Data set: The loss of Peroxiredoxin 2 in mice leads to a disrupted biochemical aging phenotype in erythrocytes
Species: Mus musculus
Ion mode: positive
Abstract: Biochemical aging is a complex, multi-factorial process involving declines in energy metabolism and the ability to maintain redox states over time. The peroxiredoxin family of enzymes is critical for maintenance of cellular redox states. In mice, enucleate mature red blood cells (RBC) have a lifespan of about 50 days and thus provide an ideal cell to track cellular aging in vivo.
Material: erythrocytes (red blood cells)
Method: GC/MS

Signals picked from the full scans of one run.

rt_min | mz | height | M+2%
13.06 | 103.1 | 8.7e4 | -
13.06 | 80.2 | 8.3e4 | -
13.06 | 106.0 | 8.3e4 | -
13.07 | 104.0 | 2.6e5 | -
13.07 | 69.1 | 2.3e5 | -
13.07 | 117.1 | 1.6e5 | -
13.07 | 78.0 | 1.6e5 | -
13.07 | 190.8 | 1.5e5 | -
13.07 | 329.4 | 1.0e5 | -
13.07 | 106.2 | 8.8e4 | -
13.07 | 89.1 | 8.2e4 | -
13.07 | 54.2 | 7.9e4 | -
13.07 | 96.9 | 7.8e4 | -
13.07 | 67.2 | 7.5e4 | -
13.07 | 148.2 | 7.5e4 | -
13.07 | 68.3 | 7.0e4 | -
13.07 | 81.1 | 6.8e4 | -
13.07 | 206.2 | 1.0e5 | -
13.08 | 148.5 | 9.4e4 | -
13.08 | 66.4 | 6.7e4 | -
13.09 | 372.5 | 7.6e4 | -
13.09 | 374.3 | 6.9e4 | -
13.11 | 149.1 | 3.1e5 | -
13.11 | 167.1 | 1.2e5 | -
13.11 | 55.1 | 1.1e5 | -
13.11 | 148.6 | 2.0e5 | -
13.11 | 70.3 | 1.3e5 | -
13.11 | 71.2 | 1.2e5 | -
13.12 | 128.9 | 7.3e4 | -
13.13 | 206.6 | 1.9e5 | -
13.13 | 300.1 | 1.0e5 | -
13.13 | 205.2 | 7.5e4 | -
13.14 | 148.2 | 7.5e4 | -
13.14 | 206.1 | 9.9e4 | -
13.16 | 117.1 | 1.2e5 | -
13.16 | 149.1 | 9.9e4 | -
13.16 | 282.3 | 8.9e4 | -
13.16 | 197.3 | 7.2e4 | -
13.16 | 119.1 | 6.9e4 | -
13.17 | 79.1 | 1.5e5 | -
13.17 | 95.2 | 8.6e4 | -
13.17 | 131.2 | 7.9e4 | -
13.17 | 67.1 | 6.9e4 | -
13.17 | 326.8 | 9.2e4 | -
13.17 | 90.8 | 7.5e4 | -
13.17 | 156.2 | 6.7e4 | -
13.18 | 72.3 | 3.0e5 | -
13.18 | 245.1 | 2.3e5 | -
13.18 | 209.1 | 2.1e5 | -
13.18 | 103.1 | 1.7e5 | -
13.18 | 146.4 | 1.6e5 | -
13.18 | 259.1 | 1.3e5 | -
13.18 | 191.1 | 1.2e5 | -
13.18 | 243.0 | 8.6e4 | -
13.18 | 132.2 | 7.5e4 | -
13.18 | 246.3 | 7.1e4 | -
13.18 | 237.2 | 1.6e5 | -
13.18 | 193.2 | 1.4e5 | -
13.18 | 282.0 | 1.3e5 | -
13.18 | 130.9 | 8.6e4 | -
13.18 | 101.1 | 7.3e4 | -
13.18 | 216.4 | 7.2e4 | -
13.18 | 69.1 | 7.1e4 | -
13.18 | 265.1 | 6.7e4 | -
13.18 | 77.0 | 1.1e5 | -
13.19 | 55.2 | 1.0e5 | -
13.19 | 128.5 | 7.2e4 | -
13.19 | 135.0 | 7.0e4 | -
13.20 | 81.0 | 6.6e4 | -
13.20 | 130.1 | 6.5e4 | -
13.21 | 72.0 | 8.0e4 | -
13.22 | 128.9 | 6.8e4 | -
13.22 | 341.2 | 8.7e4 | -
13.23 | 205.4 | 7.6e4 | -
13.24 | 298.7 | 1.3e5 | -
13.25 | 312.4 | 7.7e4 | -
13.25 | 429.1 | 9.9e4 | -
13.25 | 129.2 | 9.2e4 | -
13.25 | 283.1 | 8.8e4 | -
13.25 | 146.4 | 8.7e4 | -
13.25 | 95.1 | 7.0e4 | -
13.26 | 221.2 | 9.7e4 | -
13.27 | 311.3 | 1.6e5 | -
13.27 | 209.1 | 1.4e5 | -
13.27 | 119.2 | 7.7e4 | -
13.29 | 341.1 | 1.5e5 | -
13.29 | 93.1 | 9.1e4 | -
13.29 | 131.1 | 8.1e4 | -
13.30 | 299.6 | 9.9e4 | -
13.30 | 91.3 | 6.5e4 | -
13.30 | 72.4 | 1.8e5 | -
13.31 | 205.1 | 8.8e4 | -
13.32 | 206.2 | 1.6e5 | -
13.32 | 314.3 | 6.8e4 | -
13.32 | 96.0 | 1.2e5 | -
13.32 | 71.3 | 7.7e4 | -
13.33 | 72.0 | 1.1e5 | -
13.33 | 129.0 | 8.2e4 | -
13.33 | 192.2 | 6.8e4 | -
13.35 | 72.3 | 1.7e5 | -
